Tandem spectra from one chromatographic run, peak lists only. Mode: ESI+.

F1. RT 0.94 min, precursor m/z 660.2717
97.0278 140
112.0498 35
115.0356 80
131.0580 40
132.1017 41
133.0512 59
184.1309 32
200.1286 201
210.1123 47
211.0569 33
218.1399 61
228.1256 123
229.0667 66
246.1333 999
247.1378 174
264.1432 149
332.1717 59
350.1821 32
378.1754 95

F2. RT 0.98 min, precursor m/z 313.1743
82.0652 440
86.0950 496
97.0256 417
101.0704 999
112.0513 708
114.1048 621
116.0659 480
125.0675 629
125.1043 401
127.0860 904
129.1042 763
141.1010 834
148.0113 401
155.0792 731
166.0650 991
176.1147 464
180.1051 425
182.0687 519
185.1016 511
187.0157 417
189.0862 535
207.0785 558
213.1187 551
226.1171 810
228.1685 700
235.1150 558
238.0963 480
238.1134 401
249.1063 425
249.1451 448
251.1716 472
256.1495 582
268.0249 417
272.1724 598
276.0779 409
294.1795 660

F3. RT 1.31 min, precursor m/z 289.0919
84.0793 124
85.0365 81
86.0606 83
86.0947 398
88.0365 80
89.0003 96
97.0770 76
99.0276 80
127.0373 999
128.0401 72
129.0990 248
130.0867 137
136.0633 159
138.0242 91
138.0830 102
145.0982 96
148.1109 96
152.0457 76
161.0712 104
167.0447 94
169.9255 78
181.0985 100
187.0379 104
209.0991 76
221.0598 72
222.0530 83
228.9827 78
231.1230 70
235.9726 83
240.1226 68
244.0370 76
245.0970 87
249.0936 81
257.1624 78
263.8790 85
287.1387 81

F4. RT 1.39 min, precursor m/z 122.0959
77.0377 360
79.0532 602
80.0548 62
81.0325 99
88.9805 38
95.0502 118
96.9949 64
98.9942 43
102.0445 57
103.0536 475
104.0550 91
105.0438 98
105.0689 999
106.0719 86
116.9691 35

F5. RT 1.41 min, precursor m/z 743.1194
99.0454 55
104.0592 58
105.0682 538
122.0955 299
149.0688 55
152.0556 77
219.0518 76
248.0672 64
292.1677 51
307.0852 67
381.1856 70
386.2059 61
388.0225 57
389.2061 60
408.0868 55
414.1801 76
416.1460 51
447.1095 90
452.2225 80
453.0607 70
457.9877 50
476.0487 60
502.7306 93
518.9402 58
540.0016 92
544.1401 74
545.0381 58
547.3703 70
595.3071 52
602.0650 90
621.9346 76
622.0252 999
623.0342 417
624.0357 63
663.3118 57
664.0248 58

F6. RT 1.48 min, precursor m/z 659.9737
86.0985 104
115.0358 120
136.0621 106
147.1095 134
152.0550 352
176.0349 109
189.0852 341
200.1316 115
218.1458 120
228.1218 237
229.1292 112
242.0396 106
244.1750 123
245.0654 109
246.1352 999
247.1371 164
274.1064 117
316.0527 175
327.1599 109
335.0375 131
354.1764 120
357.3719 126
381.1686 128
402.4474 109
419.1271 106
460.0758 109
469.6642 128
490.2057 120
496.0957 128
496.1631 112
522.9982 145
549.2418 136
555.9677 161
565.0368 112
566.9639 153
584.2003 115

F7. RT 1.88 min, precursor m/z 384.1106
110.0685 67
112.0480 68
129.0459 57
129.1014 72
129.1153 67
135.0279 57
136.0604 140
148.0614 119
154.0952 105
154.9381 58
155.0795 57
155.9872 57
162.0779 261
163.0777 86
168.1066 61
180.0750 67
188.0503 130
193.0889 57
206.0645 107
218.0399 60
234.0622 326
234.9876 68
236.1265 65
241.1289 76
246.1428 86
248.0999 71
252.0028 76
252.0280 65
252.0726 999
253.0714 101
254.1412 61
267.9369 60
281.1500 64
292.0700 61
352.1596 58
382.2206 75

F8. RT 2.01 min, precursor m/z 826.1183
188.0702 272
189.0751 50
205.0983 178
206.1022 31
622.0289 999
623.0316 103

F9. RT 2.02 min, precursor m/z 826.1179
146.0604 45
188.0695 516
189.0747 65
205.0973 176
280.1154 32
622.0276 999
623.0266 142

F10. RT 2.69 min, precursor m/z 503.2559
86.0969 497
102.0516 257
120.0785 157
129.1010 257
136.0774 436
155.0834 292
171.0758 215
183.1475 384
185.1109 166
188.0709 999
190.0766 166
205.0985 563
211.1413 201
214.1159 188
215.1397 899
225.1133 188
229.1124 166
238.1637 196
241.1448 152
243.1166 254
270.1245 232
270.1475 287
270.1837 160
277.1662 155
283.0922 155
283.1322 155
310.1144 174
310.2097 171
324.1367 210
339.1768 157
360.1983 190
416.2459 221
425.2357 185
428.2687 166
468.2853 240
479.2653 174

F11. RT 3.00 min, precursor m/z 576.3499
86.0955 999
114.0663 132
181.1668 119
187.1098 124
197.1289 146
211.1431 157
227.1703 135
231.1715 416
232.1699 143
234.1789 124
245.1344 175
254.1632 132
296.2307 270
302.1467 410
303.1586 270
303.1948 149
312.8944 157
313.6929 124
314.1005 122
314.6790 135
342.1616 192
383.4579 151
388.7361 135
390.7390 124
391.2268 238
404.7211 716
405.2267 364
429.2135 146
438.3081 135
441.3069 162
447.2715 275
461.7691 143
464.1210 146
515.2859 138
520.7015 130
531.1806 211

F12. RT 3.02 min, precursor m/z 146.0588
84.9612 135
91.0540 999
117.0594 367
118.0658 365
119.0652 206
120.9176 57

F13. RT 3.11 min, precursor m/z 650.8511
120.0790 51
133.0594 76
136.0740 60
155.0815 55
173.1265 89
183.1472 78
201.1228 384
213.0879 113
217.1335 49
230.1132 999
231.1164 87
232.1165 31
245.1283 92
252.1333 72
282.1703 40
300.1925 236
337.2246 246
365.2170 206
366.2224 51
399.2036 94
408.1934 39
463.2555 37
464.2575 33
513.2800 31
560.3108 55
581.3430 40
594.3288 116
595.3201 48
609.3405 94
610.3407 35

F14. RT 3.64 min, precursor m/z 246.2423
86.0571 37
88.0758 243
105.9522 46
106.0845 225
120.0792 88
123.0104 47
128.0610 33
131.0514 70
140.0468 57
145.0656 65
147.9507 40
154.0665 68
158.0581 27
171.0336 32
174.0343 26
181.0625 39
183.0664 40
184.0753 42
184.2060 54
201.0350 36
202.2153 61
203.0534 47
203.2167 40
204.0497 52
204.0851 55
212.0694 42
213.1049 45
214.0730 29
228.0468 35
228.1999 41
228.2330 248
229.2349 54
246.2441 999

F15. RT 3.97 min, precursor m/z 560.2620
181.1374 7
188.1279 8
214.9169 9
300.9186 7
302.9590 7
312.1202 9
331.9977 7
364.8881 7
381.1640 7
411.1823 12
413.8519 7
419.1420 9
427.0901 7
430.1881 13
445.9709 6
472.9482 10
483.2586 6
504.2379 11
506.2427 22
516.1940 15
518.7914 7
522.2145 9
525.2480 8
529.2507 7
530.5884 12
535.1880 7
539.2466 7
544.9064 9
554.2444 35
557.2501 10
558.2410 33
560.2639 999

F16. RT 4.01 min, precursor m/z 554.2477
80.9461 58
84.9621 117
119.9576 62
141.0169 117
155.0898 117
176.8961 62
184.0740 79
205.0995 77
237.0517 64
238.1043 40
241.0994 47
278.7473 71
287.0521 57
306.8824 57
309.9703 73
319.8882 60
320.8568 91
337.9225 37
342.1721 47
369.0183 113
385.1820 82
394.8141 37
397.2037 73
412.1011 60
440.7104 80
447.2276 38
452.0176 49
475.7216 88
481.1773 95
485.2400 73
511.0560 91
536.2366 115
537.2296 90
543.9624 42
554.2483 999

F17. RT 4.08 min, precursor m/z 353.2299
84.0791 56
84.9579 56
93.0696 111
107.0855 55
109.0152 70
119.0856 79
124.0634 61
127.1104 55
130.0606 64
132.8768 76
147.1097 61
156.8914 89
159.1133 53
170.0128 68
189.1303 61
196.0199 50
199.0678 65
215.0156 59
222.1462 52
224.0821 49
230.1024 67
233.0884 77
238.1638 68
255.0938 64
262.9202 80
278.9969 82
288.1205 64
298.2183 49
308.9054 52
309.0141 55
320.0371 55
334.7855 73
335.2145 50
337.1192 61
344.8412 50
353.2270 999

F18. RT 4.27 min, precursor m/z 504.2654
84.9364 46
121.0395 49
156.0617 46
181.9454 75
212.9076 59
222.8851 55
230.1538 66
249.1102 39
254.8896 58
262.9081 48
296.9785 51
304.1370 69
312.9204 39
318.2465 39
333.1087 65
335.0337 31
338.0240 37
348.0238 46
364.0180 92
399.3063 76
400.8630 39
413.2882 63
425.6512 35
432.2659 35
434.1860 49
443.2093 76
443.2557 59
450.2214 93
468.2141 54
486.2463 170
504.2650 999

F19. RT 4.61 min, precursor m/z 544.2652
80.0469 128
115.9596 106
173.1254 125
200.9490 84
248.8863 117
265.7959 114
269.1226 90
290.9559 125
294.8815 87
308.9591 144
312.7993 122
327.0616 92
349.1651 117
367.0245 109
388.8943 90
405.8614 87
408.1366 95
438.8379 95
443.8138 114
460.7677 81
466.1441 76
479.1754 68
492.2114 54
516.2017 71
538.9840 68
544.2718 999

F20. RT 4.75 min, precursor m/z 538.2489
80.9459 61
101.0677 65
120.9873 71
184.9031 118
200.9470 63
207.8968 61
264.2675 67
290.9307 65
308.9013 74
311.2019 59
320.9335 82
326.9268 71
348.9331 57
354.8681 61
387.2523 84
395.2127 51
461.0590 74
485.1825 55
493.2751 74
501.7915 43
502.1494 71
502.2224 67
505.2343 39
509.2161 59
521.2458 147
538.2498 999

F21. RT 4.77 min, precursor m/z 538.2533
115.9593 97
200.9548 90
205.9766 34
207.1311 45
217.0770 51
330.9923 35
346.8806 36
350.8933 35
365.8862 34
380.0858 49
397.0056 42
402.9814 62
409.0188 71
420.9629 30
447.2419 44
454.0460 58
476.8289 48
478.0233 48
479.1654 47
483.1449 39
502.2436 91
503.1694 43
503.2306 34
513.3087 42
520.2375 182
521.2451 136
522.9656 36
535.2610 36
538.2493 999

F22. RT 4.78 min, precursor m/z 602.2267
98.9861 73
132.9853 86
156.9440 88
195.0518 82
246.9533 70
262.9259 77
272.9422 37
293.0748 57
306.8241 40
355.8991 55
360.7992 60
372.2667 53
412.7969 73
414.9864 59
422.8442 62
424.8722 53
441.2808 108
458.8453 110
472.9717 66
486.9004 42
497.3109 60
538.2554 174
544.2655 999
545.2069 124
545.2667 174
545.4753 64
546.2731 90
546.3215 64
557.2581 66
560.2136 49
560.2565 123
578.2202 90
582.1416 68

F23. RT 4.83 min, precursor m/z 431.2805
90.9756 48
136.0643 53
140.0650 57
148.0814 34
191.0559 24
220.9170 47
226.9549 38
267.0324 55
286.8805 48
307.1390 36
319.8881 34
327.1056 32
338.2011 26
375.8813 33
385.1411 28
386.8185 42
391.7582 33
427.3071 27
429.2588 384
431.2769 999

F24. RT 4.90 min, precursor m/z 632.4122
337.2502 37
355.2621 999
356.2660 251
357.2684 57
373.2748 181
374.2751 76
375.2805 37
431.2772 196
432.2803 39
447.2431 185
448.2518 69
465.2516 255
466.2574 76
483.2631 32

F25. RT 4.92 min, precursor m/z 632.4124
159.1200 33
338.2663 35
355.2631 999
356.2680 299
357.2769 33
373.2728 324
374.2787 75
410.7668 35
428.2571 38
431.2769 286
447.2442 290
448.2444 58
465.2516 270
466.2563 47
483.2604 120

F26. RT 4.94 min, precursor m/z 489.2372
80.9476 591
82.9441 290
107.0885 158
116.0878 97
121.0682 171
159.1171 142
199.1453 106
227.1399 160
276.1256 102
280.8850 106
295.2544 93
300.0768 102
311.1310 91
319.2396 136
326.1550 100
337.2574 114
355.2589 205
374.1377 106
392.1997 89
393.2135 102
411.2189 374
417.2329 93
429.2350 550
431.2773 999
432.2820 420
433.2444 169
434.2471 128
447.2428 680
453.2603 597
454.2653 240
456.2488 140
465.2522 790
465.7494 116
466.2492 199
483.2666 122
489.2331 112

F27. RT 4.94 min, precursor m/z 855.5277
84.0456 83
101.0724 78
200.0695 104
202.1353 101
231.1028 78
231.1695 75
243.1413 85
243.1599 76
252.1458 99
267.1349 87
281.1193 83
318.1835 88
362.1835 76
363.1817 90
387.6967 92
413.2555 80
419.2401 90
427.7262 95
431.1602 90
431.2690 227
447.2418 291
448.2516 255
453.2540 118
461.2134 90
465.2542 999
466.2593 238
468.2315 95
483.2562 128
485.2853 95
489.2546 99
561.1697 140
668.7715 78
747.3462 83
780.4214 76
818.6367 76
855.5360 817

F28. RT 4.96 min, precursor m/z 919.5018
129.1118 116
136.0745 123
173.1308 82
194.1273 75
199.1114 86
284.1185 105
296.1163 93
327.6827 103
373.2331 102
373.2753 184
431.2741 191
434.1881 100
453.2651 161
465.2560 135
466.2498 103
511.2161 999
512.2264 98
513.2092 202
514.2233 124
515.2140 81
516.2552 151
524.8157 89
568.2637 82
654.3932 84
656.8549 96
677.3371 88
697.8428 95
758.3370 95
765.8660 89
786.0994 77
790.3550 91
819.1580 77
830.9965 81
877.5179 128
879.5983 88
884.5424 156

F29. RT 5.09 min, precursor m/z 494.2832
86.0969 62
95.0850 110
96.9212 75
146.9747 105
200.9879 83
220.9308 116
264.1968 89
293.1125 102
305.0095 54
333.9675 86
344.7642 92
424.9933 137
428.9868 81
447.2435 124
448.2485 102
456.1064 67
457.2609 116
494.2855 999

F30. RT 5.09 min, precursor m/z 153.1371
82.9787 64
84.9641 73
85.0409 129
96.0800 140
97.0838 115
106.0638 129
107.0473 84
118.9166 82
125.9307 133
136.0211 53
138.0794 95
153.1369 999

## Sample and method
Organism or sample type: Cutibacterium acnes
MS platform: maXis
Run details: method: polar C18 reverse phase, positive ESI, maXis Q-ToF; material: bacterial culture; medium: fecal culture medium with bile salts; strain: Propionibacterium acnes HL050PA3; time: 72 h anaerobic incubation; extract: methanol
Dataset: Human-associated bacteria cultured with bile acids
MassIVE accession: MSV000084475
